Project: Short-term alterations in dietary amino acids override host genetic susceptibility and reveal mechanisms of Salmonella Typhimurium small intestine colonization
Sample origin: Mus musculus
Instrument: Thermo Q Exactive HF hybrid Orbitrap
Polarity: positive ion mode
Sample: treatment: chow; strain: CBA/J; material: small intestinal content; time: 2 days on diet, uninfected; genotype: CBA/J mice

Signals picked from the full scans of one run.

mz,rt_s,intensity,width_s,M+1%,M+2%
146.1653,723,7.2e5,2,-,-
162.0762,723,4.5e5,1,-,-
74.0964,723,2.1e6,1,-,-
162.0762,724,4.6e5,4,-,-
74.0964,726,2.2e6,4,-,-
146.1653,726,7.3e5,2,-,-
118.0862,728,7.7e5,5,-,-
74.0964,729,2.3e6,3,-,-
162.0762,729,4.8e5,6,-,-
74.0965,732,2.1e6,1,-,-
125.9863,733,5.7e5,3,-,-
74.0964,733,2.3e6,2,-,-
162.0762,734,4.5e5,2,-,-
118.0862,734,7.4e5,4,-,-
74.0964,735,2.2e6,4,-,-
74.0964,739,2.0e6,1,-,-
74.0964,739,2.2e6,3,-,-
125.9863,739,5.2e5,4,-,-
162.0762,740,4.7e5,3,-,-
74.0964,742,2.1e6,4,-,-
146.1653,742,5.5e5,4,-,-
162.0762,742,4.7e5,1,-,-
125.9863,743,5.1e5,3,-,-
681.2938,744,7.7e5,5,28,7
146.1653,744,5.4e5,5,-,-
118.0862,744,7.5e5,6,-,-
162.0762,744,4.8e5,4,-,-
74.0964,745,2.2e6,3,-,-
162.0762,746,4.8e5,1,-,-
125.9863,746,4.9e5,2,-,-
74.0965,747,2.0e6,1,-,-
146.1653,747,4.7e5,10,-,-
125.9863,748,4.8e5,2,-,-
125.9863,749,4.9e5,3,-,-
118.0862,750,7.5e5,1,-,-
74.0964,752,2.1e6,3,-,-
74.0964,753,2.2e6,3,-,-
125.9863,754,4.5e5,2,-,-
74.0964,755,2.0e6,2,-,-
118.0862,755,7.5e5,5,-,-
162.0762,756,4.9e5,10,-,-
74.0964,756,2.1e6,2,-,-
74.0964,758,2.1e6,1,-,-
162.0762,758,4.7e5,1,-,-
125.9863,758,4.5e5,1,-,-
118.0862,758,7.5e5,3,-,-
74.0964,759,2.1e6,1,-,-
125.9863,759,4.4e5,3,-,-
118.0862,759,7.3e5,2,-,-
74.0964,760,2.1e6,2,-,-
162.0762,761,4.9e5,4,-,-
74.0964,761,2.1e6,2,-,-
118.0862,761,7.8e5,4,-,-
74.0965,762,2.0e6,1,-,-
125.9863,762,4.6e5,4,-,-
74.0964,763,2.1e6,4,-,-
162.0762,764,4.7e5,1,-,-
74.0964,766,2.1e6,2,-,-
118.0862,766,7.9e5,3,-,-
162.0762,766,4.9e5,3,-,-
125.9863,767,4.3e5,4,-,-
74.0964,767,2.1e6,1,-,-
162.0762,768,4.9e5,5,-,-
74.0964,769,2.1e6,2,-,-
74.0964,769,2.0e6,1,-,-
74.0964,770,2.0e6,1,-,-
125.9863,770,4.2e5,1,-,-
74.0964,771,2.1e6,3,-,-
125.9863,772,4.2e5,1,-,-
125.9863,773,4.1e5,1,-,-
74.0964,773,2.1e6,2,-,-
125.9863,774,4.2e5,1,-,-
74.0964,775,2.1e6,1,-,-
118.0862,775,8.1e5,1,-,-
74.0964,776,2.1e6,3,-,-
125.9863,776,4.3e5,3,-,-
118.0862,776,7.8e5,2,-,-
162.0762,776,5.1e5,3,-,-
74.0964,777,2.0e6,2,-,-
74.0964,779,2.2e6,3,-,-
118.0862,779,8.0e5,1,-,-
125.9863,779,4.1e5,3,-,-
118.0862,780,7.9e5,2,-,-
74.0964,780,2.1e6,1,-,-
162.0761,781,5.1e5,4,-,-
74.0964,782,2.1e6,3,-,-
118.0862,782,7.9e5,5,-,-
74.0964,785,2.1e6,3,-,-
162.0762,785,5.2e5,6,-,-
118.0861,785,7.6e5,2,-,-
74.0964,787,2.1e6,1,-,-
118.0863,787,7.4e5,1,-,-
162.0762,788,5.2e5,3,-,-
74.0964,788,2.1e6,3,-,-
74.0964,792,2.1e6,3,-,-
162.0762,792,5.1e5,2,-,-
118.0861,792,7.6e5,2,-,-
118.0862,793,8.0e5,4,-,-
162.0762,793,5.3e5,7,-,-
74.0964,794,2.1e6,2,-,-
74.0964,795,2.0e6,1,-,-
74.0964,795,2.1e6,3,-,-
74.0964,798,2.1e6,3,-,-
74.0964,800,2.0e6,1,-,-
74.0964,800,2.1e6,3,-,-
118.0862,800,7.6e5,2,-,-
74.0964,802,2.1e6,2,-,-
74.0964,803,2.0e6,1,-,-
118.0862,803,7.3e5,1,-,-
118.0862,803,8.2e5,2,-,-
118.0862,804,7.6e5,2,-,-
74.0964,804,2.0e6,2,-,-
162.0761,805,5.7e5,3,-,-
74.0964,806,2.0e6,2,-,-
162.0761,807,5.4e5,1,-,-
74.0964,807,2.1e6,4,-,-
118.0862,807,7.9e5,2,-,-
74.0964,807,2.0e6,1,-,-
118.0862,809,8.3e5,3,-,-
74.0964,810,2.0e6,1,-,-
162.0762,811,5.7e5,14,-,-
118.0862,811,8.2e5,2,-,-
74.0964,812,2.1e6,2,-,-
118.0862,813,8.0e5,3,-,-
74.0964,814,2.0e6,1,-,-
118.0863,815,7.6e5,2,-,-
118.0862,817,8.5e5,3,-,-
118.0862,818,8.1e5,1,-,-
74.0964,819,2.1e6,6,-,-
118.0863,821,8.1e5,2,-,-
118.0862,821,8.2e5,2,-,-
162.0762,821,5.3e5,3,-,-
74.0964,823,2.0e6,2,-,-
74.0964,824,2.1e6,3,-,-
118.0862,824,8.8e5,3,-,-
162.0762,825,5.5e5,2,-,-
74.0964,827,2.0e6,2,-,-
118.0862,828,8.3e5,1,-,-
74.0964,829,2.0e6,1,-,-
74.0964,829,2.1e6,4,-,-
118.0862,830,8.3e5,2,-,-
118.0863,831,8.2e5,1,-,-
162.0762,832,5.3e5,1,-,-
74.0964,833,2.0e6,3,-,-
74.0964,833,2.1e6,1,-,-
118.0862,834,8.4e5,3,-,-
74.0964,836,2.1e6,2,-,-
118.0862,836,8.8e5,1,-,-
162.0762,836,5.5e5,6,-,-
74.0964,837,2.1e6,1,-,-
74.0964,839,2.1e6,2,-,-
74.0964,839,2.1e6,1,-,-
74.0964,840,2.1e6,1,-,-
162.0762,840,5.6e5,3,-,-
118.0862,842,9.1e5,2,-,-
74.0964,843,2.1e6,1,-,-
1012.8803,843,1.1e6,6,87,-
118.0862,843,8.9e5,2,-,-
74.0964,843,2.2e6,1,-,-
74.0964,844,2.1e6,1,-,-
118.0862,845,8.2e5,2,7,-
74.0964,845,2.1e6,3,-,-
162.0762,846,5.7e5,2,-,-
118.0862,846,8.9e5,2,-,-
74.0964,847,2.1e6,2,-,-
118.0862,848,8.5e5,2,-,-
162.0762,848,5.6e5,2,-,-
118.0863,848,8.2e5,1,-,-
74.0964,850,2.1e6,3,-,-
118.0863,851,8.7e5,2,-,-
162.0762,851,5.7e5,2,-,-
118.0862,852,8.8e5,4,-,-
74.0964,853,2.1e6,1,-,-
1005.8723,853,4.8e5,5,87,-
74.0964,854,2.1e6,2,-,-
118.0862,854,8.7e5,2,-,-
118.0862,855,8.5e5,2,-,-
74.0964,856,2.1e6,3,-,-
118.0862,856,8.5e5,2,-,-
74.0964,858,2.0e6,2,-,-
162.0762,858,5.5e5,2,-,-
118.0862,860,8.1e5,2,-,-
118.0862,862,8.3e5,1,-,-
118.0862,862,8.6e5,2,-,-
74.0964,862,2.1e6,4,-,-
162.0762,863,5.6e5,2,-,-
74.0964,864,2.1e6,1,-,-
162.0762,864,5.6e5,2,-,-
118.0862,866,8.8e5,2,-,-
74.0964,867,2.2e6,3,-,-
118.0862,868,8.6e5,2,-,-
74.0964,869,2.1e6,3,-,-
74.0964,869,2.0e6,2,-,-
118.0862,870,7.9e5,1,-,-
74.0964,870,2.1e6,1,-,-
118.0863,872,7.8e5,2,-,-
162.0762,876,5.4e5,4,-,-
74.0964,876,1.9e6,1,-,-
118.0862,876,7.9e5,2,-,-
74.0964,877,2.1e6,4,-,-
118.0862,877,8.4e5,4,-,-
74.0964,878,2.0e6,2,-,-
74.0964,880,2.0e6,1,-,-
74.0964,881,2.0e6,4,-,-
74.0964,884,2.1e6,3,-,-
74.0964,885,2.1e6,4,-,-
118.0862,885,8.6e5,7,-,-
118.0862,888,8.1e5,1,-,-
74.0965,889,2.0e6,1,-,-
118.0862,889,8.5e5,4,-,-
74.0964,890,2.1e6,1,-,-
74.0965,890,2.0e6,1,-,-
74.0965,892,2.0e6,1,-,-
162.0762,892,5.5e5,21,-,-
74.0964,894,2.0e6,1,-,-
74.0964,895,2.1e6,1,-,-
118.0862,895,8.5e5,4,-,-
74.0964,896,2.1e6,2,-,-
74.0964,898,2.1e6,1,-,-
162.0762,898,5.5e5,4,-,-
74.0964,899,2.1e6,2,-,-
118.0862,899,8.9e5,3,-,-
74.0964,901,2.1e6,1,-,-
118.0862,901,8.1e5,2,-,-
74.0964,902,2.1e6,6,-,-
118.0862,902,8.9e5,2,-,-
162.0762,902,5.4e5,2,-,-
118.0862,905,8.4e5,2,-,-
118.0862,907,8.4e5,4,-,-
162.0762,908,5.5e5,6,-,-
74.0964,909,2.1e6,2,-,-
74.0964,910,2.1e6,3,-,-
162.0762,910,5.4e5,2,-,-
118.0862,912,8.6e5,6,-,-
162.0762,912,5.4e5,3,-,-
118.0862,915,8.2e5,2,-,-
162.0762,915,5.3e5,1,-,-
74.0964,915,2.1e6,1,-,-
118.0862,916,8.1e5,1,-,-
162.0762,916,5.3e5,1,-,-
118.0862,917,8.6e5,6,-,-
162.0762,917,5.5e5,4,-,-
74.0964,917,2.1e6,2,-,-
74.0964,920,2.1e6,2,-,-
118.0862,920,8.7e5,3,-,-
74.0964,921,2.0e6,2,-,-
118.0862,922,8.6e5,2,-,-
74.0964,923,2.1e6,3,-,-
74.0965,925,2.0e6,1,-,-
74.0964,926,2.1e6,3,-,-
118.0862,928,8.6e5,2,-,-
74.0964,929,2.0e6,1,-,-
118.0862,930,8.5e5,2,-,-
162.0762,930,5.6e5,4,-,-
74.0964,931,2.2e6,5,-,-
162.0762,931,5.5e5,4,-,-
74.0964,932,1.9e6,2,-,-
74.0964,933,2.1e6,2,-,-
74.0964,934,2.0e6,1,-,-
74.0964,934,2.1e6,1,-,-
118.0862,935,8.3e5,2,-,-
162.0762,938,5.3e5,7,-,-
74.0964,938,2.1e6,5,-,-
118.0862,939,8.6e5,4,-,-
118.0862,941,8.1e5,1,-,-
74.0964,941,2.0e6,2,-,-
74.0964,945,2.4e6,2,-,-
118.0862,945,8.9e5,2,-,-
74.0964,948,2.1e6,2,-,-
118.0863,948,8.3e5,1,-,-
74.0965,948,2.0e6,1,-,-
118.0862,949,8.5e5,2,-,-
74.0964,951,2.1e6,3,-,-
162.0762,951,5.5e5,9,-,-
162.0761,953,5.4e5,3,-,-
74.0964,953,2.1e6,3,-,-
118.0862,953,8.8e5,4,-,-
74.0964,955,2.0e6,1,-,-
162.0761,955,5.4e5,3,-,-
74.0964,957,2.1e6,5,-,-
118.0862,957,8.5e5,5,-,-
118.0862,958,8.1e5,1,-,-
118.0862,959,8.4e5,3,-,-
74.0964,959,2.0e6,3,-,-
74.0964,961,2.1e6,2,-,-
74.0964,963,2.0e6,1,-,-
74.0964,964,2.1e6,2,-,-
74.0964,965,2.1e6,1,-,-
118.0862,965,8.6e5,3,-,-
118.0862,966,8.4e5,2,-,-
74.0964,966,2.0e6,1,-,-
162.0762,966,5.5e5,4,-,-
118.0862,967,8.3e5,2,-,-
74.0964,967,2.1e6,4,-,-
162.0762,969,5.4e5,3,-,-
74.0965,969,2.0e6,1,-,-
118.0862,970,8.3e5,2,-,-
74.0964,972,2.0e6,1,-,-
74.0964,974,2.0e6,1,-,-
118.0862,975,8.6e5,3,-,-
162.0762,976,5.4e5,6,-,-
74.0964,976,2.1e6,3,-,-
118.0862,978,8.8e5,4,-,-
74.0964,980,2.1e6,2,-,-
118.0863,981,8.1e5,2,-,-
74.0964,982,2.0e6,2,-,-
118.0862,983,8.5e5,2,-,-
74.0964,983,2.0e6,2,-,-
74.0964,984,2.1e6,3,-,-
118.0862,984,8.8e5,2,-,-
162.0762,985,5.5e5,10,-,-
74.0964,986,1.9e6,1,-,-
118.0862,986,8.4e5,2,-,-
74.0964,987,2.0e6,2,-,-
118.0862,987,8.3e5,3,-,-
74.0964,988,1.9e6,1,-,-
118.0862,989,8.5e5,2,-,-
118.0862,991,8.2e5,1,-,-
74.0964,992,1.9e6,1,-,-
162.0762,992,5.3e5,2,-,-
118.0862,992,8.7e5,2,-,-
74.0964,993,2.1e6,2,-,-
162.0762,994,5.4e5,2,-,-
74.0964,994,2.0e6,1,-,-
74.0964,995,2.1e6,1,-,-
74.0964,997,2.2e6,2,-,-
118.0862,997,9.0e5,4,-,-
74.0964,998,2.0e6,1,-,-
74.0964,999,2.0e6,1,-,-
74.0964,1000,2.0e6,2,-,-
118.0862,1000,8.2e5,2,-,-
118.0862,1002,8.3e5,2,-,-
74.0964,1002,2.1e6,1,-,-
118.0862,1002,8.5e5,2,-,-
162.0762,1002,5.4e5,8,-,-
74.0965,1003,2.1e6,1,-,-
74.0964,1004,2.0e6,3,-,-
118.0862,1004,8.7e5,2,-,-
118.0862,1006,9.2e5,2,-,-
74.0964,1006,2.2e6,7,-,-
162.0762,1010,5.4e5,2,-,-
162.0762,1011,5.7e5,23,-,-
118.0862,1012,8.5e5,5,-,-
74.0964,1013,2.0e6,2,-,-
74.0964,1014,1.8e6,1,-,-
74.0964,1014,1.9e6,1,-,-
74.0964,1015,2.1e6,3,-,-
118.0862,1016,8.0e5,1,-,-
118.0862,1017,9.0e5,1,-,-
74.0964,1018,2.1e6,2,-,-
118.0862,1018,8.6e5,3,-,-
74.0964,1020,2.0e6,2,-,-
118.0862,1020,8.2e5,1,-,-
74.0964,1022,2.0e6,1,-,-
74.0964,1022,2.1e6,3,-,-
118.0862,1022,8.4e5,2,-,-
74.0964,1023,2.1e6,1,-,-
118.0862,1024,8.6e5,3,-,-
74.0964,1025,2.0e6,1,-,-
74.0964,1027,2.1e6,1,-,-
118.0862,1027,8.6e5,1,-,-
74.0964,1027,2.1e6,1,-,-
118.0862,1028,8.5e5,1,-,-
74.0964,1029,2.2e6,2,-,-
118.0862,1031,8.4e5,3,-,-
74.0965,1033,2.1e6,1,-,-
118.0863,1033,8.1e5,1,-,-
74.0964,1034,2.1e6,1,-,-
74.0964,1035,2.2e6,3,-,-
162.0762,1036,5.4e5,5,-,-
74.0964,1037,2.0e6,1,-,-
74.0964,1038,2.3e6,1,-,-
118.0862,1040,8.5e5,5,-,-
74.0964,1040,2.1e6,2,-,-
162.0762,1040,5.5e5,4,-,-
118.0862,1044,8.0e5,2,-,-
162.0762,1044,5.4e5,3,-,-
118.0862,1044,8.5e5,1,-,-
74.0964,1045,2.4e6,7,-,-
118.0862,1045,8.3e5,2,-,-
118.0863,1046,8.0e5,1,-,-
74.0964,1049,2.4e6,4,-,-
118.0862,1049,8.3e5,3,-,-
162.0762,1049,5.3e5,3,-,-
118.0862,1050,8.1e5,2,-,-
118.0863,1051,8.2e5,1,-,-
162.0762,1051,5.3e5,3,-,-
74.0964,1052,2.5e6,4,-,-
118.0862,1053,8.5e5,4,-,-
74.0964,1054,2.4e6,1,-,-
74.0964,1055,2.5e6,2,-,-
74.0964,1056,2.4e6,1,-,-
162.0762,1056,5.4e5,8,-,-
74.0964,1057,2.5e6,3,-,-
118.0862,1057,8.7e5,3,-,-
74.0965,1059,2.4e6,1,-,-
74.0964,1060,2.7e6,2,-,-
74.0964,1061,2.5e6,1,-,-
118.0862,1062,8.8e5,4,-,-
118.0863,1062,8.2e5,1,-,-
